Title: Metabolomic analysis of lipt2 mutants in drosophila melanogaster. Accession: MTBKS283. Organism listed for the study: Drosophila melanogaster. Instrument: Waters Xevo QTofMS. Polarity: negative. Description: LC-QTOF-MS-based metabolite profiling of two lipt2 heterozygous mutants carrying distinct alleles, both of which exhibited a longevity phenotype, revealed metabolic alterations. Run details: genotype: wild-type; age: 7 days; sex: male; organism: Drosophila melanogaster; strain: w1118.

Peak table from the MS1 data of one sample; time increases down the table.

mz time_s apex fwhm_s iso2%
697.523 952 3.3e1 7 -
699.493 952 1.7e1 8 -
99.005 953 2.1e1 17 -
132.946 953 1.7e1 5 -
131.947 954 2.2e1 7 -
248.963 954 2.1e1 3 -
128.950 954 2.0e1 7 -
661.508 955 1.7e1 3 -
716.527 957 1.5e2 5 -
818.599 957 4.6e1 6 -
804.572 957 5.2e1 5 -
180.973 958 2.0e1 10 -
99.008 959 2.0e1 8 -
610.540 959 2.1e1 5 -
91.002 959 1.7e1 11 -
248.969 959 1.7e1 6 -
810.526 959 1.7e1 5 -
742.544 960 1.5e2 6 -
830.595 960 2.7e1 4 -
744.561 960 2.0e1 5 -
199.167 962 4.1e1 10 -
711.540 963 3.6e1 6 -
683.540 963 3.4e1 5 -
625.512 964 3.1e1 4 -
726.547 964 2.9e1 5 -
209.005 964 2.1e1 6 -
102.956 965 1.8e1 6 -
279.236 967 6.9e1 32 -
199.170 967 5.1e1 33 -
128.003 967 1.7e1 11 -
459.334 968 3.2e1 17 -
89.026 968 3.1e1 8 -
637.515 969 3.2e1 5 -
119.036 970 3.2e1 10 -
131.947 971 3.1e1 6 -
98.938 972 1.9e1 15 -
194.991 972 1.7e1 8 -
281.248 973 4.1e1 17 -
91.001 973 2.2e1 8 -
505.337 974 1.7e1 8 -
695.511 975 2.8e1 6 -
697.549 975 1.9e1 9 -
98.941 975 1.9e1 11 -
223.022 976 2.1e1 11 -
279.232 978 6.9e1 8 -
209.005 978 2.0e1 12 -
248.962 980 2.9e1 5 -
99.006 982 3.5e1 43 -
256.236 983 3.3e1 10 -
279.235 983 7.3e1 20 -
284.268 984 5.0e1 34 -
194.986 984 2.0e1 9 -
142.020 985 3.1e1 9 -
128.945 985 1.6e1 6 -
113.988 985 1.9e1 8 -
255.233 986 1.7e2 55 -
528.454 987 3.4e1 5 -
262.971 987 1.7e1 9 -
283.265 988 2.1e2 55 -
89.024 988 2.9e1 27 -
280.231 989 2.2e1 8 -
248.964 989 3.1e1 10 -
234.978 989 2.0e1 13 -
639.535 989 1.8e1 5 -
281.250 990 3.6e1 9 -
131.944 990 3.3e1 19 -
112.985 992 3.7e2 72 -
131.946 993 3.4e1 10 -
591.276 994 1.9e1 6 -
281.247 996 3.8e1 7 -
279.231 998 6.0e1 5 -
234.982 998 1.7e1 7 -
248.960 999 3.5e1 4 -
180.973 999 1.9e1 9 -
119.034 1001 4.5e1 8 -
102.956 1001 1.8e1 4 -
100.933 1001 4.8e2 3 -
130.944 1001 3.7e2 41 -
101.933 1001 6.3e1 6 -
125.043 1001 5.3e1 4 -
143.020 1001 4.8e1 5 -
98.940 1001 2.5e1 4 -
344.974 1001 2.4e1 4 -
127.202 1001 1.9e1 6 -
141.015 1002 4.5e3 4 -
127.001 1002 1.4e3 4 -
59.014 1002 4.0e2 6 -
223.020 1002 3.9e2 3 -
305.023 1002 3.9e2 3 -
141.226 1002 3.4e2 3 -
291.010 1002 2.5e2 3 -
387.027 1002 2.5e2 3 -
209.005 1002 1.6e2 4 -
455.013 1002 1.1e2 2 -
537.016 1002 9.0e1 3 -
143.024 1002 4.7e1 5 -
306.033 1002 2.5e1 4 -
142.493 1002 2.4e1 5 -
116.971 1002 1.7e1 5 -
320.997 1003 8.0e1 2 -
552.996 1003 3.5e1 3 -
470.990 1003 3.3e1 6 -
156.991 1004 2.9e2 4 -
128.957 1004 2.4e1 3 -
142.975 1004 1.1e2 4 -
381.003 1005 1.8e1 4 -
299.006 1006 9.7e1 3 -
600.956 1006 2.1e1 4 -
217.002 1006 1.7e3 4 -
201.024 1006 8.6e1 4 -
217.266 1006 3.4e1 4 -
202.987 1007 6.6e2 5 -
374.992 1007 2.5e2 4 -
360.977 1007 2.0e2 3 -
188.972 1007 1.7e2 6 -
532.982 1007 6.8e1 4 -
518.967 1007 5.9e1 3 -
187.007 1007 2.7e1 4 -
332.944 1007 2.2e1 6 -
270.976 1007 2.0e1 6 -
206.978 1007 1.9e1 3 -
174.960 1008 4.0e1 5 -
442.981 1008 2.3e1 4 -
173.972 1010 5.8e1 5 -
398.965 1010 1.7e1 7 -
231.979 1011 2.6e2 5 -
217.964 1011 1.5e2 5 -
203.946 1011 3.1e1 5 -
112.983 1012 2.7e1 5 -
182.964 1014 1.2e2 9 67
154.933 1014 2.9e1 6 -
382.900 1014 2.0e1 8 -
110.943 1014 1.7e1 7 -
186.960 1015 5.5e1 8 -
168.949 1015 5.4e1 6 -
228.949 1015 3.8e1 6 -
230.950 1015 3.5e1 8 -
124.961 1015 3.2e1 8 -
214.936 1015 2.3e1 4 -
216.932 1015 2.1e1 4 -
240.971 1015 3.0e2 9 74
244.966 1015 1.4e2 8 -
226.955 1015 8.2e1 8 -
124.958 1015 2.6e1 10 -
158.929 1015 2.0e1 8 -
322.971 1015 1.7e1 9 -
234.979 1016 3.8e1 5 -
156.990 1019 3.2e1 41 -
127.000 1020 6.3e1 48 -
226.952 1022 2.1e1 6 -
202.987 1026 4.2e1 42 -
188.969 1031 1.7e1 8 -
112.984 1035 2.9e1 22 -
142.973 1041 2.0e1 6 -
156.988 1043 2.9e1 9 -
156.990 1058 3.0e1 12 -
142.979 1062 1.9e1 5 -
202.985 1065 3.7e1 6 -
118.917 1071 1.9e1 3 -
156.993 1073 3.5e1 19 -
119.034 1073 2.0e1 26 -
156.989 1074 4.2e1 15 -
127.001 1078 5.3e1 15 -
217.003 1081 8.6e1 50 -
119.038 1081 2.0e1 11 -
142.973 1084 1.9e1 31 -
202.987 1086 2.9e1 24 -
112.985 1089 2.3e1 20 -
156.991 1091 4.8e1 7 -
127.001 1092 5.3e1 65 -
119.035 1098 2.3e1 9 -
112.981 1098 1.8e1 7 -
202.988 1101 3.0e1 20 -
156.989 1114 4.5e1 42 -
118.921 1117 1.9e1 10 -
119.036 1118 2.3e1 6 -
202.988 1119 2.6e1 6 -
217.003 1120 7.6e1 23 -
112.984 1125 2.1e1 32 -
119.036 1130 2.3e1 7 -
202.986 1132 3.2e1 30 -
156.988 1144 4.9e1 20 -
156.993 1148 3.8e1 6 -
217.003 1150 8.4e1 32 -
127.001 1155 5.5e1 31 -
112.984 1155 1.9e1 12 -
217.001 1158 6.8e1 5 -
156.990 1163 4.1e1 14 -
119.034 1163 2.2e1 47 -
112.985 1165 2.0e1 7 -
156.988 1167 3.7e1 8 -
202.985 1173 2.8e1 20 -
118.918 1173 2.0e1 30 -
202.989 1174 2.9e1 7 -
156.988 1181 3.8e1 7 -
119.036 1187 1.8e1 3 -
156.991 1188 4.3e1 4 -
142.976 1189 1.7e1 13 -
